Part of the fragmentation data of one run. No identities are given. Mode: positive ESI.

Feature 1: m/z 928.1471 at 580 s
[928.1433,100]; [925.6655,19]; [924.6450,9]; [909.1182,11]; [908.6293,16]; [908.1251,35]; [907.6202,58]; [203.1312,21]; [117.0897,14]; [87.0436,52]

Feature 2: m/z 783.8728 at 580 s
[783.8770,100]; [782.2236,34]; [781.8860,29]; [781.6146,9]; [781.5349,12]; [781.2040,8]; [496.3339,10]; [438.2880,9]; [175.1349,8]; [117.0924,11]

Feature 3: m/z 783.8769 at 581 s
[783.8776,100]; [782.2192,20]; [781.8838,14]; [781.5395,15]; [780.5812,6]; [563.3746,5]; [505.3342,6]; [273.1880,6]; [157.1194,5]; [87.0441,7]

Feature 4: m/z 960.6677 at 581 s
[960.6653,100]; [958.6943,21]; [958.1921,20]; [957.6915,6]; [957.1865,5]; [956.7544,4]; [956.7040,3]; [874.0843,3]; [737.5045,3]; [175.1335,7]

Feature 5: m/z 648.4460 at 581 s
[648.4474,100]; [645.5052,7]; [645.4681,10]; [621.4218,5]; [608.4220,14]; [338.1074,15]; [337.1048,73]; [244.1680,5]; [117.0915,6]; [101.0691,8]

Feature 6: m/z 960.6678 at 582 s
[960.6663,100]; [958.6909,11]; [958.1866,12]; [957.6670,6]; [957.2044,2]; [853.5839,3]; [737.5069,2]; [679.4604,3]; [117.0925,4]; [115.0779,2]

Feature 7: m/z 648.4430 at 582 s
[648.4466,100]; [646.4564,8]; [645.4916,9]; [608.4187,8]; [371.2358,5]; [338.1104,7]; [337.1067,44]; [175.1353,5]; [117.0893,8]; [101.0703,5]

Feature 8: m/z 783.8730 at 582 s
[783.8754,100]; [782.2175,20]; [781.8843,12]; [781.5427,9]; [780.5134,4]; [679.4537,4]; [505.3438,5]; [371.2413,7]; [244.1677,6]; [87.0445,9]

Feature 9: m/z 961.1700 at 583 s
[961.1675,100]; [959.6633,9]; [959.1922,10]; [958.6889,15]; [958.1883,12]; [957.6633,4]; [957.1609,3]; [853.5905,3]; [233.1807,3]; [81.0304,3]

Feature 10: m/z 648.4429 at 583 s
[648.4422,100]; [645.4764,7]; [338.1088,8]; [337.1064,46]; [215.1449,6]; [186.1236,6]; [175.1335,7]; [117.0915,9]; [101.0724,5]; [81.0318,5]

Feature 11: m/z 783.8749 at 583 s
[783.8763,100]; [782.2230,22]; [781.8912,19]; [781.5251,4]; [781.2053,4]; [621.4124,5]; [438.2849,4]; [389.2513,5]; [157.1198,5]; [87.0438,6]

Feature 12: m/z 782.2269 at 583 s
[782.2233,100]; [780.5747,33]; [779.5941,25]; [779.5144,30]; [554.8808,25]; [344.9009,25]; [175.1349,25]; [117.0903,36]; [99.0801,30]; [87.0443,29]

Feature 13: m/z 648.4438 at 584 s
[648.4415,100]; [646.9273,5]; [646.4623,6]; [645.5049,5]; [645.4664,5]; [621.4174,4]; [338.1089,8]; [337.1057,52]; [273.1866,4]; [244.1676,4]

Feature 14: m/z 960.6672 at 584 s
[960.6644,100]; [958.6962,14]; [958.1833,24]; [958.1102,2]; [957.6678,3]; [957.2076,3]; [957.1706,2]; [956.7567,2]; [621.4220,2]; [255.2340,3]

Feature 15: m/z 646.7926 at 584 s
[646.7853,15]; [643.4729,16]; [621.4199,16]; [337.1049,100]; [305.8736,20]; [267.1760,27]; [233.1831,19]; [215.1432,18]; [186.1259,31]; [175.1311,23]

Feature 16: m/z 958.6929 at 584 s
[958.6876,100]; [957.1676,16]; [956.2150,18]; [955.6689,22]; [621.4177,26]; [563.3788,18]; [233.1740,29]; [175.1331,30]; [117.0906,26]; [81.0316,15]

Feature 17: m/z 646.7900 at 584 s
[646.7925,32]; [644.4576,31]; [389.2549,26]; [337.1049,100]; [247.8317,24]; [233.1756,26]; [215.1494,25]; [186.1234,41]; [175.1337,22]; [117.0921,53]

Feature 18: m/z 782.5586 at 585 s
[782.5542,100]; [779.6006,48]; [779.5156,56]; [737.5147,55]; [641.4344,41]; [467.3134,47]; [175.1356,58]; [117.0903,41]; [99.0789,43]; [87.0449,55]

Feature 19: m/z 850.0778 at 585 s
[850.0753,100]; [848.1093,14]; [847.6675,17]; [847.5977,27]; [847.1075,17]; [846.9957,8]; [846.5876,12]; [827.5763,9]; [827.0791,14]; [563.3979,11]

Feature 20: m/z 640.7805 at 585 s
[637.4308,49]; [637.1887,37]; [359.2207,33]; [302.2132,30]; [247.8274,33]; [244.1661,45]; [215.1460,100]; [175.1365,34]; [117.0936,87]; [81.0307,34]

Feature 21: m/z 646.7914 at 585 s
[644.4537,42]; [643.4837,54]; [505.3379,20]; [447.2917,25]; [337.1046,100]; [273.1878,21]; [267.1801,42]; [247.8323,32]; [186.1246,37]; [117.0924,39]

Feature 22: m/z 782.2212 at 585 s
[782.2241,100]; [780.5704,34]; [779.5451,24]; [621.4166,25]; [505.3355,24]; [496.3236,34]; [447.2913,33]; [380.2500,30]; [117.0913,34]; [87.0435,35]

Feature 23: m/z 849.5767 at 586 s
[849.5739,100]; [847.6780,16]; [847.5973,31]; [847.1088,19]; [846.9127,8]; [846.6153,11]; [845.6323,11]; [845.5826,10]; [805.5295,9]; [117.0906,10]

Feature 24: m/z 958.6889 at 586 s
[958.6936,100]; [957.1727,30]; [955.7222,15]; [937.6456,16]; [795.5449,24]; [737.4918,20]; [679.4585,25]; [447.2961,17]; [117.0901,17]; [87.0436,15]

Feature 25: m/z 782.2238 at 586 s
[782.2247,100]; [780.5820,36]; [554.8729,21]; [496.3272,22]; [467.3117,21]; [175.1348,23]; [157.1241,25]; [117.0903,25]; [99.0797,28]; [87.0435,19]

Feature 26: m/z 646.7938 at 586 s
[646.7871,22]; [644.4979,42]; [643.4683,36]; [337.1051,100]; [267.1799,38]; [247.8324,32]; [233.1781,29]; [186.1224,23]; [175.1369,25]; [117.0912,28]

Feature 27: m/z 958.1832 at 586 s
[958.1804,100]; [955.6969,22]; [936.6406,21]; [853.5834,21]; [679.4648,38]; [621.4269,17]; [563.3760,20]; [186.1254,16]; [117.0931,22]; [87.0451,50]

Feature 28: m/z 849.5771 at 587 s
[849.5758,100]; [847.6660,11]; [847.6105,20]; [847.5900,17]; [847.1004,26]; [845.6893,9]; [827.0864,8]; [826.5681,11]; [565.4300,8]; [157.1226,7]

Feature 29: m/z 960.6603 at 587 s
[960.6642,100]; [958.6910,19]; [958.1820,20]; [957.6702,12]; [957.1663,12]; [937.1339,2]; [936.6319,2]; [911.6318,2]; [99.0833,2]; [87.0440,6]

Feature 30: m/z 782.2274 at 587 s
[782.2278,100]; [780.5726,37]; [779.5897,43]; [779.5234,46]; [737.5029,48]; [679.4554,35]; [563.3763,40]; [447.2923,36]; [438.2896,45]; [99.0803,41]

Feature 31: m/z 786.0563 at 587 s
[786.0524,24]; [784.5475,39]; [784.2109,69]; [783.8755,100]; [783.5400,82]; [783.1977,11]; [782.8667,7]; [782.5513,11]; [782.2199,5]; [525.3521,5]

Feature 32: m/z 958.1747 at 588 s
[958.1771,100]; [956.6735,19]; [956.1942,19]; [955.6853,25]; [955.1896,17]; [937.1346,28]; [936.6328,15]; [853.5790,15]; [621.4218,18]; [87.0439,41]

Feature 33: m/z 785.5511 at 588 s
[785.5494,32]; [783.8765,100]; [783.5426,78]; [783.1920,6]; [783.0833,5]; [782.8954,7]; [782.5620,9]; [782.2278,11]; [781.8852,7]; [409.2624,3]

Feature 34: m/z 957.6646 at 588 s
[957.6664,100]; [955.1848,18]; [938.1488,17]; [937.6422,28]; [937.1389,37]; [936.6330,33]; [795.5478,21]; [679.4611,16]; [117.0929,18]; [87.0445,88]

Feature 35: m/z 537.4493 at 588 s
[537.4493,100]; [535.4669,4]; [535.3342,3]; [520.5080,6]; [355.0075,3]; [299.3186,4]; [282.2798,23]; [281.2993,3]; [264.2715,6]; [250.2579,4]

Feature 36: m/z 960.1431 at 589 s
[960.1450,100]; [958.1823,24]; [957.6669,26]; [957.1674,26]; [937.6307,3]; [937.1381,5]; [936.6313,4]; [737.5002,2]; [505.3374,2]; [87.0437,7]

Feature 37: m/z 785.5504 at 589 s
[785.5505,39]; [783.8756,100]; [783.5408,66]; [783.1882,4]; [783.0767,6]; [782.8653,5]; [782.5595,7]; [782.2232,11]; [781.8804,5]; [737.5057,4]

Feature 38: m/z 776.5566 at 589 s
[773.5438,74]; [679.4619,72]; [563.3787,68]; [525.3554,72]; [447.2928,82]; [438.2918,96]; [389.2539,58]; [247.8296,66]; [173.1573,59]; [117.0907,100]

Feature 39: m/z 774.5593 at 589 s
[772.5641,43]; [771.5263,56]; [496.3300,71]; [447.2932,42]; [325.2229,48]; [233.1736,100]; [214.1587,45]; [175.1359,90]; [117.0912,98]; [99.0823,49]

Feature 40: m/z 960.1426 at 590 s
[960.1442,100]; [958.1726,25]; [957.6620,27]; [957.1638,26]; [937.6365,5]; [937.1401,7]; [936.6369,4]; [203.1301,2]; [175.1316,2]; [87.0444,10]

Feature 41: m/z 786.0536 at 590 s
[786.0516,46]; [784.5439,41]; [784.2097,73]; [783.8746,100]; [783.5402,88]; [783.0673,7]; [782.9009,5]; [782.8675,4]; [782.5655,9]; [782.2262,6]

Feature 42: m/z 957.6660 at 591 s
[957.6669,100]; [955.7017,14]; [955.1985,13]; [954.6958,11]; [953.6879,8]; [937.6446,11]; [937.1447,20]; [936.6417,18]; [679.4581,9]; [87.0442,31]

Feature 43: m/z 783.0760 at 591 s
[783.0729,87]; [780.5686,52]; [780.2295,72]; [737.4990,73]; [679.4654,55]; [525.3547,100]; [409.2717,75]; [389.2555,69]; [99.0800,61]; [87.0451,64]

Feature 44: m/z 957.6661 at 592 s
[957.6638,100]; [955.6914,12]; [955.1956,13]; [954.7010,12]; [937.6472,26]; [937.1376,50]; [936.6333,45]; [621.4235,12]; [203.1283,16]; [87.0446,74]

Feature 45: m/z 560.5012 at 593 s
[560.5056,100]; [558.4810,2]; [557.4777,4]; [553.0079,2]; [546.5142,2]; [515.3355,5]; [278.2084,2]; [175.1508,2]; [147.0555,2]; [141.9781,2]

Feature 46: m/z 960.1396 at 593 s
[960.1467,100]; [958.1744,18]; [957.6669,20]; [957.1666,26]; [938.1451,3]; [937.6446,6]; [937.1481,11]; [936.6339,6]; [203.1290,3]; [87.0434,10]

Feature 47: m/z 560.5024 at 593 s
[560.4993,100]; [558.4629,2]; [557.4753,2]; [515.3177,2]; [469.2397,2]; [457.2761,4]; [352.1613,2]; [337.0594,2]; [264.2725,2]; [140.9602,2]

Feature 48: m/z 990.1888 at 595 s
[990.1896,100]; [988.6791,24]; [988.2093,7]; [987.7123,13]; [987.2034,15]; [986.7101,4]; [986.5917,3]; [986.1989,3]; [966.1780,3]; [87.0433,3]

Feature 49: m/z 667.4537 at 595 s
[667.4572,100]; [665.8034,10]; [665.5350,25]; [282.2705,4]; [264.2689,6]; [244.1689,6]; [215.1468,7]; [175.1356,6]; [117.0916,9]; [87.0454,7]

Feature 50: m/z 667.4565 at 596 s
[667.4539,100]; [665.5309,24]; [665.4664,11]; [652.6199,8]; [363.9194,6]; [233.1742,8]; [215.1438,13]; [186.1266,7]; [117.0924,10]; [101.0710,9]

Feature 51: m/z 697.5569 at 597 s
[697.5621,100]; [695.5579,11]; [695.4931,5]; [695.2312,4]; [694.5050,7]; [693.5884,4]; [417.2617,5]; [401.2320,5]; [305.2400,5]; [101.0934,5]

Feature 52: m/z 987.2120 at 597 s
[987.2045,100]; [966.6636,17]; [966.1665,14]; [965.6575,26]; [679.4581,14]; [545.3568,14]; [505.3353,14]; [175.1364,18]; [117.0920,22]; [101.0953,15]

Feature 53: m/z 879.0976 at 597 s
[879.0963,100]; [877.1325,14]; [876.6241,35]; [876.1158,24]; [875.6574,13]; [875.5780,12]; [856.0978,6]; [855.5857,8]; [565.4220,7]; [99.0820,15]

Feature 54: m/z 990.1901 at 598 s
[990.1876,100]; [988.6654,49]; [988.2130,12]; [987.7126,16]; [987.2048,15]; [986.6882,14]; [986.1848,10]; [965.6620,3]; [233.1756,2]; [87.0440,6]

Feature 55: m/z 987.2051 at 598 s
[987.2027,100]; [985.7023,16]; [985.2446,18]; [983.6934,28]; [967.1622,17]; [966.6669,17]; [966.1567,25]; [737.5002,18]; [233.1734,22]; [87.0425,61]

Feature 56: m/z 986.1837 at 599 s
[986.1854,100]; [984.2054,27]; [981.6448,18]; [966.6563,27]; [966.1609,37]; [965.6587,80]; [942.6590,18]; [175.1335,22]; [87.0432,56]; [81.0311,26]

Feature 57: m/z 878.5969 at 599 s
[878.5964,100]; [876.6801,18]; [876.6317,20]; [876.1097,20]; [875.7040,14]; [875.5975,12]; [874.7264,8]; [874.6082,20]; [856.0840,10]; [115.0754,11]

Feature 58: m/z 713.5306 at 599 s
[713.5291,100]; [711.5908,17]; [711.5086,30]; [710.6169,12]; [710.5734,12]; [709.5908,11]; [429.2596,8]; [402.2337,26]; [401.2289,77]; [331.2233,7]

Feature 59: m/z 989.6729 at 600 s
[989.6819,100]; [987.7090,19]; [987.1990,23]; [986.6849,18]; [986.1815,17]; [966.6524,3]; [966.1642,3]; [233.1745,4]; [117.0900,3]; [87.0443,8]

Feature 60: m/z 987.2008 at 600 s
[987.2005,100]; [984.2136,20]; [967.1628,16]; [966.6644,23]; [966.1592,27]; [965.6613,17]; [911.6390,15]; [795.5446,16]; [737.4944,17]; [87.0435,64]

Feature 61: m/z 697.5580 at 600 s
[697.5606,100]; [695.9741,7]; [695.6124,5]; [695.5429,23]; [695.4890,7]; [694.6017,6]; [693.5823,5]; [287.1773,5]; [229.1404,5]; [87.0384,6]

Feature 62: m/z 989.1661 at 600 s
[989.1652,100]; [987.2023,27]; [986.6829,31]; [986.1923,27]; [985.2270,3]; [966.6763,4]; [966.1625,4]; [965.6577,6]; [99.0824,3]; [87.0439,11]

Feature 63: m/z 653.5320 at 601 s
[653.5330,56]; [651.5120,6]; [587.4641,3]; [586.5213,4]; [339.1136,5]; [338.1089,19]; [337.1064,100]; [317.1732,9]; [175.1319,3]; [117.0888,3]

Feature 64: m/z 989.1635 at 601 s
[989.1647,100]; [987.2028,32]; [986.6860,35]; [986.1818,30]; [985.2147,3]; [966.6613,3]; [966.1784,5]; [965.6536,8]; [795.5463,3]; [87.0447,11]

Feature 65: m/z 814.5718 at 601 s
[814.5723,100]; [812.6061,19]; [812.1019,16]; [811.6321,24]; [792.0449,6]; [648.5497,5]; [501.2846,6]; [117.0904,5]; [115.1127,7]; [101.0682,5]

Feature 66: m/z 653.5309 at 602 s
[653.5326,91]; [651.6890,6]; [651.5200,4]; [586.5319,4]; [338.1092,21]; [337.1060,100]; [317.1758,8]; [253.8484,3]; [176.1339,3]; [117.0911,5]

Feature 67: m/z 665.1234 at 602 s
[665.1196,86]; [663.4570,49]; [662.5185,50]; [563.3781,53]; [447.2941,53]; [325.2226,50]; [267.1770,50]; [117.0913,100]; [87.0443,71]; [81.0307,81]

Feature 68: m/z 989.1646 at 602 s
[989.1648,100]; [987.1977,28]; [986.6819,33]; [986.1868,22]; [966.6616,5]; [966.1582,8]; [965.6581,5]; [853.5847,2]; [203.1268,3]; [87.0431,5]

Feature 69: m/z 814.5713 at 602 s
[814.5735,100]; [812.6112,19]; [812.5626,8]; [812.0925,17]; [811.6218,19]; [748.6442,4]; [501.2870,6]; [233.1745,5]; [117.0909,5]; [81.0312,5]

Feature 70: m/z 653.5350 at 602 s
[653.5325,64]; [651.5128,6]; [650.4910,4]; [586.5041,4]; [338.1063,19]; [337.1062,100]; [317.1717,12]; [195.1508,4]; [157.1194,4]; [87.0438,7]

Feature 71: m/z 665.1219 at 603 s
[663.4548,40]; [661.5078,50]; [409.2769,47]; [273.1880,57]; [267.1801,57]; [215.1416,49]; [117.0916,52]; [99.0793,43]; [87.0437,100]; [81.0321,45]

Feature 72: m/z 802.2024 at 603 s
[802.2141,100]; [800.6390,22]; [800.5658,43]; [799.6396,27]; [799.5505,42]; [799.1664,16]; [798.5858,15]; [783.8893,16]; [166.1272,15]; [117.0902,19]

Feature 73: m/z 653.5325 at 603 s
[653.5342,78]; [651.9427,3]; [651.5510,5]; [651.4549,4]; [338.1074,25]; [337.1036,100]; [337.0651,6]; [317.1715,7]; [87.0430,4]

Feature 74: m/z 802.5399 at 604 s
[802.5391,100]; [800.8863,26]; [800.6331,12]; [800.5546,23]; [799.6300,27]; [799.5580,26]; [799.5060,12]; [115.1135,14]; [87.0454,13]; [81.0323,12]

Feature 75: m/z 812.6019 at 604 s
[812.6067,100]; [810.6307,19]; [809.6589,28]; [809.5960,46]; [809.5428,30]; [531.4186,19]; [214.1549,23]; [117.0912,29]; [115.1135,26]; [87.0441,28]

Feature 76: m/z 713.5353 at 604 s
[713.5326,76]; [711.5799,29]; [711.4988,14]; [710.6011,18]; [710.5705,19]; [709.5836,11]; [403.2543,10]; [402.2305,33]; [401.2291,100]; [319.1563,8]

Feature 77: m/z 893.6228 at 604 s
[893.6193,100]; [891.7228,15]; [891.6486,30]; [891.1420,10]; [890.7006,10]; [890.6307,10]; [889.7111,14]; [583.3875,10]; [540.2369,10]; [157.1212,13]

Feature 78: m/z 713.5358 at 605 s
[713.5314,100]; [711.8104,7]; [711.5701,23]; [711.5001,15]; [710.5880,9]; [710.5057,9]; [710.2411,7]; [709.5525,8]; [402.2308,27]; [401.2309,79]

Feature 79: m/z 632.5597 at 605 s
[632.5603,100]; [630.5420,7]; [630.4857,15]; [629.5635,5]; [629.4830,18]; [629.4243,9]; [438.7865,7]; [320.1802,9]; [319.1858,23]; [175.1313,8]

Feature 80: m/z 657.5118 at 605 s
[657.5063,76]; [655.5417,26]; [655.5068,31]; [654.5388,82]; [653.5407,28]; [588.4722,14]; [587.4688,16]; [409.2677,12]; [318.1796,17]; [317.1726,100]

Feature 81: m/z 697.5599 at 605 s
[697.5584,100]; [696.0058,4]; [695.9849,3]; [695.5977,4]; [695.5425,15]; [694.5743,4]; [633.7607,3]; [633.5560,3]; [632.5538,8]; [87.0452,4]

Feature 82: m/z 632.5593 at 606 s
[632.5588,100]; [630.5623,4]; [630.4862,9]; [629.4811,14]; [629.4339,14]; [629.0945,5]; [585.3890,4]; [320.2000,4]; [319.1848,15]; [209.0785,7]

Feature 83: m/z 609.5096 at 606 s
[609.5092,100]; [607.5510,10]; [607.4791,20]; [606.4791,15]; [606.4384,10]; [592.5617,16]; [588.8911,6]; [337.0987,7]; [229.1455,6]; [149.0485,8]

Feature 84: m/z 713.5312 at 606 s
[713.5380,100]; [711.5746,36]; [711.5231,25]; [711.3257,7]; [710.6002,22]; [709.6062,13]; [403.2412,8]; [402.2263,15]; [401.2325,74]; [323.1464,7]

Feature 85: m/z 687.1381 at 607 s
[687.1393,100]; [685.4924,26]; [685.4391,39]; [685.1481,12]; [683.5249,6]; [668.1206,6]; [302.2029,7]; [117.0918,19]; [99.0843,6]; [87.0451,6]

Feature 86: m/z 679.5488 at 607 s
[679.5532,68]; [677.5570,6]; [677.4737,6]; [677.4089,36]; [676.7896,9]; [676.4457,6]; [366.1429,22]; [365.1365,100]; [338.1075,11]; [337.1053,42]

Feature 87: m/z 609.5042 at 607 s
[609.5091,100]; [607.5033,10]; [607.4793,6]; [606.4788,9]; [606.4277,4]; [593.5707,5]; [592.5652,5]; [308.2995,3]; [262.2585,5]; [200.1271,4]

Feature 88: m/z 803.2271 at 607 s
[803.2192,100]; [801.5730,47]; [801.2294,29]; [800.8889,16]; [800.6366,30]; [800.5629,22]; [799.6293,49]; [799.5547,11]; [783.8793,10]; [87.0427,10]

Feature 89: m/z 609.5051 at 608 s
[609.5079,100]; [607.5272,7]; [607.4966,7]; [607.4232,4]; [606.5327,7]; [574.5535,3]; [566.8989,2]; [481.3057,3]; [121.0655,3]; [81.0321,6]

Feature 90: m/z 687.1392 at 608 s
[687.1351,100]; [685.5411,7]; [685.4942,12]; [685.4363,32]; [684.8205,9]; [684.5669,7]; [684.4976,10]; [403.2443,7]; [215.1499,7]; [117.0920,12]

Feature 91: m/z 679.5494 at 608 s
[679.5490,100]; [677.5281,8]; [677.4726,11]; [677.4087,35]; [677.1152,13]; [366.1396,19]; [365.1370,98]; [338.1017,11]; [337.1068,64]; [115.0752,7]

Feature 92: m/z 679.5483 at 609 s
[679.5485,100]; [677.5235,8]; [677.4105,28]; [677.1152,5]; [676.7831,10]; [366.1384,16]; [365.1370,81]; [338.1084,15]; [337.1057,50]; [87.0462,5]

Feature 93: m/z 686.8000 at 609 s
[686.8007,100]; [684.8103,6]; [684.4452,7]; [683.5475,5]; [403.2514,5]; [302.2035,6]; [273.1832,5]; [186.1265,10]; [117.0896,10]; [87.0422,9]

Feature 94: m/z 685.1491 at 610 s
[683.5297,59]; [683.4721,71]; [683.4361,66]; [467.3112,68]; [403.2419,93]; [305.8695,65]; [302.2062,74]; [215.1480,63]; [175.1354,100]; [87.0413,61]

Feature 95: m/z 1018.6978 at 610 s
[1018.6969,100]; [1016.7685,7]; [1016.7188,11]; [1016.2168,13]; [1015.7100,18]; [1015.2068,13]; [995.1620,4]; [994.6808,5]; [969.6436,3]; [87.0451,8]

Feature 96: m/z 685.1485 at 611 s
[683.5034,42]; [682.5646,68]; [681.5489,63]; [371.2415,38]; [325.2198,57]; [267.1776,58]; [229.1486,57]; [115.0770,44]; [87.0421,60]; [81.0316,100]

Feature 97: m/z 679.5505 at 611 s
[679.5459,93]; [677.4625,8]; [677.4092,43]; [676.7834,8]; [676.5273,8]; [366.1409,24]; [365.1369,100]; [338.1071,12]; [337.1049,56]; [87.0448,7]

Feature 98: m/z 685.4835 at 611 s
[685.4843,100]; [683.5070,42]; [680.4668,27]; [341.1898,24]; [305.8769,25]; [247.8248,25]; [200.1215,24]; [117.0889,25]; [87.0448,71]; [81.0296,27]

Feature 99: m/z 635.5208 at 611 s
[635.5240,100]; [633.4980,6]; [633.4496,6]; [633.4101,4]; [632.5513,4]; [632.4896,7]; [632.4165,12]; [337.1038,5]; [241.9485,4]; [197.1169,4]

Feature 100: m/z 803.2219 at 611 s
[803.2171,100]; [801.6266,15]; [801.5674,27]; [801.2306,18]; [800.8874,21]; [800.6259,17]; [800.5619,14]; [799.6246,23]; [99.0803,10]; [87.0433,23]

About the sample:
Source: Homo sapiens
MS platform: maXis
Material: feces
Project: Danone fermentation study
MassIVE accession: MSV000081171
